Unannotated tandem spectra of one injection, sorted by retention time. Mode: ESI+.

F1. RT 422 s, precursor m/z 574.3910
{"peakList": [[59.0489, 26], [117.0911, 100], [117.0986, 57], [118.9939, 16], [125.0695, 18], [149.0361, 21], [155.1096, 21], [161.1209, 19], [175.1347, 29], [207.0648, 22], [231.1405, 21], [244.8794, 18], [265.1129, 19], [281.1000, 20], [288.1802, 18], [297.1940, 18], [337.1623, 22], [351.2082, 33], [387.1665, 17], [403.1978, 23], [424.3156, 17], [430.2141, 20], [436.7720, 24], [453.2184, 18], [472.2050, 25], [520.7292, 19], [539.7699, 41], [565.8224, 22]]}

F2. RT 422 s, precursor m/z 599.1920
{"peakList": [[124.0821, 6], [132.0682, 7], [149.0238, 8], [203.0776, 11], [207.0682, 24], [229.0494, 31], [265.1065, 100], [265.1216, 26], [266.1178, 8], [273.1024, 8], [335.1047, 9], [347.0751, 7], [376.1625, 8], [422.2318, 13], [448.2829, 7], [456.2387, 8], [479.1563, 34], [488.2706, 14], [495.1702, 10], [496.8241, 6], [506.0478, 6], [509.1999, 13], [519.1368, 10], [529.2817, 11], [541.1726, 6], [545.2650, 7], [558.2549, 8], [581.2372, 9]]}

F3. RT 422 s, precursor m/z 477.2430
{"peakList": [[89.0597, 70], [90.0675, 30], [91.0613, 35], [99.0858, 43], [114.0911, 32], [121.0659, 94], [133.0822, 31], [133.1022, 31], [144.0718, 28], [147.0853, 55], [165.1065, 36], [177.1146, 26], [204.1545, 30], [207.0668, 59], [239.2086, 26], [248.2045, 31], [302.1412, 37], [311.0867, 39], [317.1614, 26], [323.9170, 26], [335.0903, 39], [385.2326, 29], [389.8277, 43], [395.1769, 42], [396.1964, 31], [438.2284, 32], [459.3165, 26], [477.2419, 100]]}

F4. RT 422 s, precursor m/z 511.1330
{"peakList": [[99.0472, 91], [121.0299, 19], [149.0264, 24], [153.0483, 15], [192.1071, 16], [207.0637, 47], [207.0762, 17], [229.0480, 81], [265.1057, 75], [266.1129, 22], [291.1570, 16], [303.1930, 19], [317.2470, 18], [329.1636, 16], [341.2494, 17], [363.1456, 100], [397.1812, 15], [408.3029, 19], [408.7128, 14], [413.2011, 16], [439.1830, 15], [453.0854, 21], [453.1079, 25], [471.2459, 27], [471.2997, 15], [477.2446, 18], [480.0695, 18], [485.2765, 15]]}

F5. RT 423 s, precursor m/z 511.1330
{"peakList": [[87.0477, 9], [95.0079, 10], [142.0602, 11], [144.0788, 9], [149.0258, 13], [173.1444, 9], [175.1508, 9], [178.0847, 12], [191.0072, 10], [202.1058, 15], [207.0662, 39], [207.0808, 23], [229.0507, 28], [229.0604, 30], [247.0580, 13], [265.1090, 100], [266.1105, 17], [311.1592, 14], [311.2139, 9], [318.6911, 10], [341.1542, 14], [349.1787, 10], [363.1404, 23], [398.1989, 10], [408.2057, 9], [409.7961, 11], [454.1237, 12], [485.2678, 16]]}

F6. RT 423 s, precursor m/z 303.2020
{"peakList": [[81.0711, 9], [95.0843, 21], [105.0654, 11], [105.0726, 29], [107.0838, 22], [109.1027, 19], [119.0874, 80], [121.1006, 21], [121.1095, 11], [131.0910, 15], [133.1034, 57], [135.1173, 19], [145.1036, 20], [147.1155, 33], [159.1176, 28], [161.1344, 23], [173.1347, 45], [175.1478, 55], [187.1456, 32], [187.1566, 16], [188.1486, 9], [189.1675, 26], [190.1716, 17], [201.1602, 24], [201.1735, 13], [229.1587, 11], [243.2124, 100], [244.2164, 18]]}

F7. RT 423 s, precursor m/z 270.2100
{"peakList": [[69.0686, 37], [81.0784, 18], [83.0845, 24], [83.0901, 23], [93.0680, 31], [95.0924, 19], [97.0681, 23], [100.1081, 38], [100.1155, 100], [100.1260, 26], [105.0729, 23], [107.0838, 33], [107.0946, 27], [116.0732, 99], [119.0907, 38], [128.1458, 37], [135.1098, 24], [135.1170, 77], [143.0865, 32], [143.0972, 34], [153.1291, 53], [166.0794, 22], [183.0440, 18], [183.0834, 19], [210.1340, 19], [252.1688, 37], [252.1856, 52], [253.1839, 19]]}

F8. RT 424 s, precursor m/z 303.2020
{"peakList": [[95.0878, 25], [105.0681, 11], [105.0753, 11], [107.0854, 13], [109.0983, 9], [119.0850, 60], [119.0916, 26], [121.1027, 22], [123.1224, 9], [133.1026, 46], [135.1180, 11], [137.1362, 11], [145.1002, 20], [147.1151, 15], [147.1222, 13], [161.1355, 24], [173.1292, 21], [173.1393, 18], [175.1482, 38], [175.1575, 11], [187.1490, 42], [187.1630, 9], [189.1655, 22], [190.1713, 12], [201.1659, 36], [243.2122, 100], [244.2148, 18], [247.1706, 11]]}

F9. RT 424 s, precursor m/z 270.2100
{"peakList": [[55.0559, 14], [69.0699, 37], [77.0456, 16], [79.0571, 16], [81.0722, 24], [83.0474, 17], [83.0851, 16], [91.0568, 20], [93.0713, 48], [100.1114, 24], [100.1188, 27], [107.0861, 60], [114.0916, 29], [116.0743, 47], [135.1144, 28], [135.1203, 51], [143.0357, 31], [146.0983, 21], [153.1289, 18], [161.1374, 16], [170.1534, 20], [198.2277, 16], [212.1437, 28], [226.1560, 22], [227.1655, 23], [252.1757, 100], [253.1817, 28], [255.1098, 22]]}

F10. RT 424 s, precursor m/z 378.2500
{"peakList": [[278.1901, 3], [296.2016, 100], [297.2037, 8]]}

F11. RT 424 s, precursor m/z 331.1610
{"peakList": [[109.1007, 18], [116.0721, 16], [117.0764, 14], [143.0878, 25], [161.1000, 8], [169.0683, 35], [184.0829, 10], [187.0789, 27], [187.0906, 10], [188.0865, 9], [191.0848, 13], [197.0964, 23], [197.1032, 8], [198.0982, 9], [205.0828, 13], [209.0941, 11], [215.1169, 10], [219.1003, 12], [232.0607, 11], [233.1169, 19], [245.1187, 88], [246.1160, 9], [271.2601, 9], [283.1673, 14], [283.1793, 16], [284.1698, 8], [301.1810, 100], [302.1879, 16]]}

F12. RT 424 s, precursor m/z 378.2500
{"peakList": [[278.1905, 3], [296.2015, 100], [297.2027, 14]]}

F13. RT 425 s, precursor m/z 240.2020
{"peakList": [[57.0666, 7], [57.0713, 18], [57.0755, 5], [67.0519, 7], [71.0873, 28], [81.0698, 24], [83.0873, 13], [85.0974, 11], [85.1037, 19], [85.1097, 8], [95.0878, 100], [96.0924, 6], [97.1012, 11], [109.0994, 46], [109.1069, 40], [110.1111, 8], [112.9526, 7], [113.0238, 5], [119.0950, 9], [123.1153, 22], [143.0876, 6], [168.0808, 6], [169.1454, 7], [183.1723, 26], [183.1804, 20], [184.1778, 20], [196.1127, 6], [226.0493, 6]]}

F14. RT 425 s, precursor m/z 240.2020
{"peakList": [[57.0748, 21], [69.0677, 7], [71.0869, 14], [79.0600, 8], [85.1027, 19], [86.1050, 11], [95.0852, 100], [109.0697, 11], [109.0990, 17], [109.1045, 66], [111.0216, 6], [111.9863, 9], [125.0504, 11], [129.0646, 6], [130.9385, 7], [139.0596, 6], [142.0749, 6], [143.0893, 12], [153.0728, 8], [159.0283, 7], [182.0832, 10], [183.1720, 33], [185.0982, 9], [198.0719, 7], [210.1338, 11], [212.2150, 7], [222.1356, 12], [225.1449, 6]]}

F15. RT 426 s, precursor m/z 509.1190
{"peakList": [[149.0240, 26], [189.0587, 6], [205.0508, 20], [207.0651, 25], [245.0438, 8], [263.0930, 48], [264.0948, 5], [264.1099, 2], [265.1072, 100], [266.1130, 8], [285.0699, 4], [287.0855, 2], [303.0814, 2], [451.0964, 4]]}

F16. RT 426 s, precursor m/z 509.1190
{"peakList": [[149.0216, 13], [149.0295, 9], [189.0581, 4], [205.0507, 25], [206.0542, 2], [207.0664, 35], [245.0437, 6], [263.0934, 49], [264.0951, 7], [265.1082, 100], [266.1098, 8], [285.0731, 6], [303.0866, 3], [343.2246, 2], [451.0976, 3], [469.1202, 3]]}

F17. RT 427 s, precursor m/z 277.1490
{"peakList": [[81.0681, 31], [91.0520, 33], [91.0590, 48], [93.0714, 67], [107.0872, 18], [109.0661, 87], [109.1028, 43], [111.0467, 33], [111.0897, 19], [121.0911, 24], [124.0879, 34], [128.0674, 18], [133.9120, 21], [137.0448, 19], [137.0547, 32], [137.0674, 100], [147.0803, 19], [157.1096, 19], [161.1051, 39], [163.1353, 24], [180.0922, 19], [191.1349, 25], [201.0473, 68], [201.0563, 34], [245.1327, 22], [248.1791, 26], [256.0662, 19], [259.1068, 33]]}

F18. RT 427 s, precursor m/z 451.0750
{"peakList": [[119.0536, 7], [139.1169, 7], [142.1171, 6], [149.0226, 31], [149.0322, 10], [171.0074, 22], [177.0993, 5], [205.0495, 18], [206.0551, 5], [207.0652, 68], [209.1935, 7], [229.0479, 100], [245.0434, 6], [246.0390, 5], [263.0960, 8], [279.2127, 8], [330.0018, 4], [334.2406, 8], [351.1942, 6], [351.7002, 5], [352.2144, 7], [352.7297, 8], [369.1012, 6], [393.2161, 6], [400.2769, 8], [405.2895, 9], [411.1686, 7], [434.2712, 18]]}

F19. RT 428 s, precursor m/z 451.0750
{"peakList": [[147.0432, 14], [149.0269, 84], [156.0717, 29], [171.0039, 77], [172.0096, 20], [185.0610, 16], [205.0460, 14], [207.0675, 93], [208.0731, 16], [215.1867, 10], [229.0432, 94], [229.0533, 100], [230.0597, 23], [245.0409, 10], [255.1777, 10], [257.0610, 16], [259.1445, 11], [263.0830, 16], [263.0965, 37], [263.1754, 17], [265.1026, 11], [266.1084, 11], [289.1634, 10], [327.2473, 11], [328.2092, 13], [387.6628, 11], [408.0341, 13], [417.2481, 10]]}

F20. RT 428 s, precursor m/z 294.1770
{"peakList": [[79.0550, 3], [81.0668, 6], [81.0728, 7], [93.0723, 3], [95.0859, 3], [107.0880, 4], [109.0746, 6], [111.0403, 3], [111.0460, 5], [119.0829, 3], [123.0794, 4], [123.0893, 6], [133.1047, 3], [137.0609, 100], [145.1026, 4], [147.0823, 5], [155.0154, 4], [159.0945, 4], [161.1311, 4], [175.1260, 9], [188.9962, 3], [204.9848, 4], [209.1228, 7], [238.1591, 3], [249.1148, 3], [250.1554, 3], [251.1699, 4], [294.1755, 7]]}

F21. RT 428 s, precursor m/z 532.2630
{"peakList": [[532.2837, 100], [532.3491, 1]]}

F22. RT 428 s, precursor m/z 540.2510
{"peakList": [[89.0690, 12], [127.0712, 15], [141.0686, 11], [141.0875, 10], [189.0545, 13], [191.0745, 10], [195.1049, 11], [205.0934, 20], [225.1208, 10], [250.1848, 10], [257.1589, 11], [265.1146, 100], [310.2948, 17], [319.0773, 11], [328.1925, 34], [329.2357, 14], [367.1908, 26], [394.2949, 13], [402.2543, 13], [423.0102, 32], [432.3239, 12], [436.2738, 18], [445.3430, 33], [483.1251, 26], [500.1993, 30], [510.7831, 36], [513.2722, 10], [540.2573, 65]]}

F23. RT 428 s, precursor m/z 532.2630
{"peakList": [[532.2850, 100], [532.3483, 1]]}

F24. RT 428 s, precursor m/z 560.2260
{"peakList": [[52.9987, 14], [99.0896, 16], [123.0847, 15], [125.0631, 14], [143.0708, 14], [169.0859, 27], [207.0702, 28], [262.1197, 13], [265.1079, 100], [296.1430, 22], [305.1115, 13], [323.0776, 13], [335.2013, 12], [336.1590, 12], [336.1707, 14], [336.1863, 33], [404.7683, 13], [413.3076, 18], [484.2109, 14], [502.2046, 21], [503.2107, 30], [529.2550, 23], [529.2797, 31], [532.2853, 45], [532.3121, 20], [532.7780, 14], [543.2731, 19], [544.3835, 13]]}

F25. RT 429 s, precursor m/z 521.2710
{"peakList": [[121.0631, 28], [133.0874, 62], [165.1028, 28], [177.1193, 77], [205.1305, 45], [209.1726, 26], [210.1906, 31], [215.0505, 33], [264.0918, 40], [280.1668, 28], [295.1509, 43], [333.1436, 33], [359.2321, 62], [379.8400, 31], [381.9980, 28], [386.1956, 51], [393.2708, 32], [397.0975, 100], [420.2407, 28], [426.0298, 33], [442.2206, 44], [465.7821, 32], [481.2603, 57], [481.2822, 41], [485.1810, 27], [503.3006, 90], [504.1938, 40], [512.2661, 27]]}

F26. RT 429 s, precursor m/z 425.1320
{"peakList": [[105.0628, 18], [112.1136, 54], [124.0800, 19], [131.0965, 33], [137.1016, 20], [149.0213, 43], [162.0750, 31], [173.1410, 19], [187.1492, 26], [201.0870, 40], [213.2042, 25], [228.1577, 25], [229.1778, 23], [251.0140, 19], [254.2111, 56], [259.1286, 56], [263.1054, 20], [270.2246, 30], [299.1437, 28], [303.2108, 24], [340.2408, 38], [344.2519, 21], [367.1131, 100], [367.3028, 22], [385.1400, 31], [385.1591, 54], [408.2413, 25], [416.7210, 35]]}

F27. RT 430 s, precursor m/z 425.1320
{"peakList": [[83.0913, 14], [111.0841, 8], [112.1143, 12], [114.0963, 7], [131.0772, 10], [214.1046, 9], [225.1326, 8], [228.1654, 9], [229.0834, 16], [245.1978, 9], [251.0723, 20], [257.2838, 8], [262.1958, 22], [269.1229, 12], [270.1789, 12], [287.0955, 10], [324.1064, 18], [344.2049, 8], [353.1538, 8], [353.2040, 9], [370.2227, 11], [379.2819, 19], [385.1101, 9], [385.1424, 100], [390.2990, 7], [407.2569, 12], [407.3242, 11], [408.2911, 9]]}

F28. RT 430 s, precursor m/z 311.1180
{"peakList": [[83.0937, 60], [86.0035, 49], [95.0515, 32], [95.0860, 30], [119.0853, 36], [141.0259, 30], [156.1543, 36], [158.1074, 22], [163.0815, 21], [177.0027, 21], [179.1116, 84], [179.1223, 21], [183.1385, 45], [187.0846, 38], [195.0675, 22], [200.9915, 22], [213.1243, 25], [225.0786, 33], [227.1083, 32], [229.1763, 25], [238.1174, 33], [241.1909, 24], [243.0396, 26], [264.1180, 39], [271.0426, 22], [283.1748, 100], [294.1782, 22], [297.1060, 29]]}

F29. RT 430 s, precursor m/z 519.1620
{"peakList": [[112.0475, 11], [149.0248, 23], [156.1441, 13], [215.0567, 29], [219.1418, 11], [229.0579, 20], [238.1344, 9], [238.2243, 17], [261.1411, 10], [265.1048, 12], [266.1218, 8], [295.1072, 11], [305.1019, 36], [323.1314, 15], [323.1508, 100], [346.2059, 10], [403.0893, 11], [403.1060, 13], [427.1766, 9], [429.2448, 20], [447.2959, 17], [448.2879, 9], [461.1396, 21], [461.1553, 20], [469.1967, 8], [479.2885, 14], [502.9879, 19]]}

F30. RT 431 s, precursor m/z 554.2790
{"peakList": [[553.9813, 1], [554.1369, 1], [554.2979, 100], [554.3868, 2], [554.4213, 1]]}

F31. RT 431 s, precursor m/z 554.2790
{"peakList": [[99.0429, 100]]}

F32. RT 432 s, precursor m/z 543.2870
{"peakList": [[403.2239, 33], [404.2255, 7], [485.3005, 100], [486.3040, 20]]}

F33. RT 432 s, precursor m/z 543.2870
{"peakList": [[403.2227, 41], [404.2314, 7], [485.3010, 100], [486.3046, 22]]}

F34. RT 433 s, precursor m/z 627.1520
{"peakList": [[135.1144, 36], [151.1205, 32], [179.0427, 51], [207.0658, 100], [229.0436, 92], [265.1094, 54], [265.1230, 37], [369.1796, 54], [397.2347, 43], [406.7107, 37], [413.1191, 80], [423.2493, 40], [449.6995, 51], [453.0990, 32], [454.1092, 50], [471.1650, 39], [472.1658, 39], [473.1620, 63], [493.1673, 29], [527.9110, 62], [546.2839, 32], [555.2984, 33], [570.1633, 43], [581.1717, 46], [587.2859, 56], [587.3192, 51], [601.3837, 30], [610.2363, 32]]}

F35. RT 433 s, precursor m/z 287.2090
{"peakList": [[105.0706, 44], [107.0865, 56], [109.0706, 24], [109.1053, 67], [119.0830, 73], [119.0911, 54], [121.1061, 46], [131.0891, 32], [133.1015, 92], [135.1161, 57], [143.0959, 25], [145.1006, 100], [147.1152, 38], [147.1227, 33], [157.0991, 61], [159.1152, 100], [161.1342, 75], [171.1175, 94], [171.1264, 32], [172.1236, 30], [173.1332, 32], [185.1360, 40], [187.1478, 29], [187.1575, 43], [199.1521, 50], [201.1695, 37], [213.1660, 59], [269.2346, 28]]}

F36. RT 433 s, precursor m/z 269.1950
{"peakList": [[105.0667, 19], [105.0734, 28], [107.0854, 17], [119.0837, 44], [119.0916, 37], [121.1016, 15], [123.1203, 16], [131.0815, 21], [133.0992, 15], [143.0682, 15], [143.0839, 24], [143.0899, 28], [144.0911, 25], [145.1034, 33], [149.1445, 16], [157.0950, 17], [157.1012, 21], [159.1166, 26], [161.1351, 42], [171.1201, 100], [172.1255, 18], [173.1334, 25], [185.1337, 15], [199.1529, 35], [211.1302, 15], [214.1689, 15], [252.1677, 19], [252.1788, 31]]}

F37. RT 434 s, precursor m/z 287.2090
{"peakList": [[93.0707, 47], [95.0850, 29], [105.0705, 42], [107.0842, 28], [107.0887, 77], [109.0993, 24], [117.0760, 37], [119.0869, 100], [121.1018, 48], [122.1130, 21], [123.1222, 24], [131.0852, 51], [133.1013, 33], [135.1145, 29], [145.1015, 40], [147.1151, 31], [157.1041, 33], [160.1176, 22], [161.1350, 20], [171.1176, 24], [173.1292, 29], [187.1556, 26], [189.1606, 37], [199.1501, 63], [213.1611, 41], [213.1747, 27], [228.0983, 20], [269.2303, 44]]}

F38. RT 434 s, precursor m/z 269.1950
{"peakList": [[93.0688, 37], [95.0849, 64], [105.0645, 48], [105.0705, 86], [107.0857, 30], [107.0913, 32], [116.0647, 33], [117.0827, 51], [143.0849, 54], [145.1012, 44], [147.1257, 40], [157.0886, 32], [157.1004, 100], [159.1191, 42], [171.1131, 77], [173.1312, 45], [184.1303, 38], [185.1332, 61], [186.1452, 31], [187.1639, 39], [199.1534, 92], [200.1537, 67], [213.1587, 37], [225.1502, 32], [226.1708, 47], [240.1827, 40], [252.1773, 42], [252.1903, 36]]}

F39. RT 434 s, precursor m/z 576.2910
{"peakList": [[576.3101, 100], [576.4313, 1]]}

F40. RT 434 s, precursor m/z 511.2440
{"peakList": [[403.2120, 100], [404.2176, 19]]}

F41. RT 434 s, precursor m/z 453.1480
{"peakList": [[195.0638, 31], [281.0995, 100], [282.1071, 12], [367.1374, 44], [368.1439, 3]]}

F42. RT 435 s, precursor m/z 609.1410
{"peakList": [[99.0099, 12], [149.0229, 24], [149.0321, 13], [157.0426, 9], [157.0515, 9], [179.0316, 100], [179.0415, 23], [207.0627, 8], [229.0469, 9], [265.1062, 78], [266.1115, 19], [363.1117, 6], [367.1770, 5], [385.0921, 53], [386.0872, 6], [408.2060, 6], [433.5127, 6], [453.1089, 16], [453.1264, 31], [453.1419, 18], [454.1071, 7], [464.8384, 5], [493.1345, 7], [503.2828, 11], [527.1381, 6], [534.7582, 6], [564.3036, 5], [588.2953, 7]]}

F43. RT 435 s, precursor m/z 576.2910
{"peakList": [[207.0704, 100], [207.1082, 74], [532.2902, 97]]}

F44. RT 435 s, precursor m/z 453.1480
{"peakList": [[195.0626, 30], [281.1003, 100], [282.0956, 3], [282.1081, 5], [367.1377, 44], [368.1406, 4]]}

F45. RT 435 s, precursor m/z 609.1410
{"peakList": [[135.0423, 6], [139.1151, 5], [149.0231, 12], [157.0489, 23], [157.0591, 12], [179.0324, 100], [180.0473, 12], [207.0631, 14], [229.0478, 12], [260.1555, 5], [265.1045, 72], [265.1156, 50], [266.1182, 9], [305.1176, 7], [306.0969, 6], [363.1021, 6], [378.2152, 5], [385.0939, 30], [385.1152, 7], [386.0995, 9], [415.2303, 5], [453.1158, 24], [455.2322, 6], [455.2531, 7], [493.2712, 6], [509.8158, 6], [529.0309, 8], [591.2881, 9]]}

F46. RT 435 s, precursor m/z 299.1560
{"peakList": [[105.0697, 19], [117.0698, 29], [131.0847, 30], [139.8719, 27], [145.0690, 31], [145.1034, 47], [146.1148, 23], [156.1093, 31], [159.0831, 100], [159.1241, 82], [161.0996, 18], [162.0965, 18], [162.1087, 19], [165.0785, 22], [169.1053, 30], [171.1173, 24], [173.0932, 29], [183.1241, 33], [198.1571, 19], [199.1223, 18], [211.1116, 26], [213.1266, 27], [217.1205, 18], [225.1644, 41], [253.1617, 37], [255.1969, 43], [270.7780, 18], [284.1794, 18]]}

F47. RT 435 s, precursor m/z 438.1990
{"peakList": [[192.0280, 8], [394.1996, 100], [395.2043, 18], [420.2177, 2]]}

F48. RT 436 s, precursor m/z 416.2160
{"peakList": [[84.0497, 32], [119.0864, 24], [126.0185, 16], [135.0441, 21], [135.1182, 17], [145.1039, 15], [152.0348, 100], [159.1180, 40], [164.0722, 21], [166.0873, 19], [170.0474, 69], [170.0888, 17], [171.1225, 17], [173.1315, 52], [173.1431, 20], [174.1375, 22], [185.1373, 16], [187.1128, 16], [192.1041, 18], [201.1628, 26], [210.1135, 38], [211.1473, 16], [227.1790, 27], [229.1945, 36], [237.1606, 17], [255.1797, 17], [282.1501, 22], [297.1894, 22]]}

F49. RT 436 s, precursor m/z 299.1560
{"peakList": [[81.0062, 51], [95.0853, 61], [100.1166, 52], [117.0727, 87], [119.0153, 47], [119.0842, 41], [129.0707, 61], [131.0895, 77], [142.0808, 36], [144.0875, 36], [157.0985, 51], [157.1084, 52], [159.0888, 37], [159.1191, 46], [161.0901, 96], [169.0991, 39], [169.1085, 100], [173.1372, 40], [175.0887, 77], [178.0878, 55], [190.1055, 54], [196.1278, 44], [209.1317, 38], [211.1111, 56], [241.1763, 45], [255.2164, 66], [282.2414, 56], [284.1815, 56]]}

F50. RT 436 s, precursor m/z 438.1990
{"peakList": [[192.0250, 4], [192.0341, 8], [394.1980, 100], [395.2040, 14]]}

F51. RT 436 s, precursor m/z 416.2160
{"peakList": [[84.0477, 25], [105.0744, 16], [126.0236, 18], [138.0585, 18], [152.0372, 100], [157.1002, 18], [157.1079, 18], [159.1206, 48], [164.1123, 21], [166.0876, 35], [170.0446, 65], [170.0602, 15], [173.1323, 55], [187.1107, 19], [187.1539, 19], [201.1591, 17], [210.1192, 17], [213.1684, 20], [227.1829, 29], [237.1619, 16], [238.1714, 21], [270.1550, 15], [279.1814, 19], [305.1575, 15], [326.2074, 17], [326.2236, 34], [336.2001, 17], [370.2438, 22]]}

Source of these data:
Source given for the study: cover crops
Preparation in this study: Root exudates analyzed by UPLC coupled to Xevo G2-XS Q-TOF mass spectrometer in fast DDA mode.
Material: root exudate
Data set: CoverCrop RootExudates LCMS/MS DDA
Accession: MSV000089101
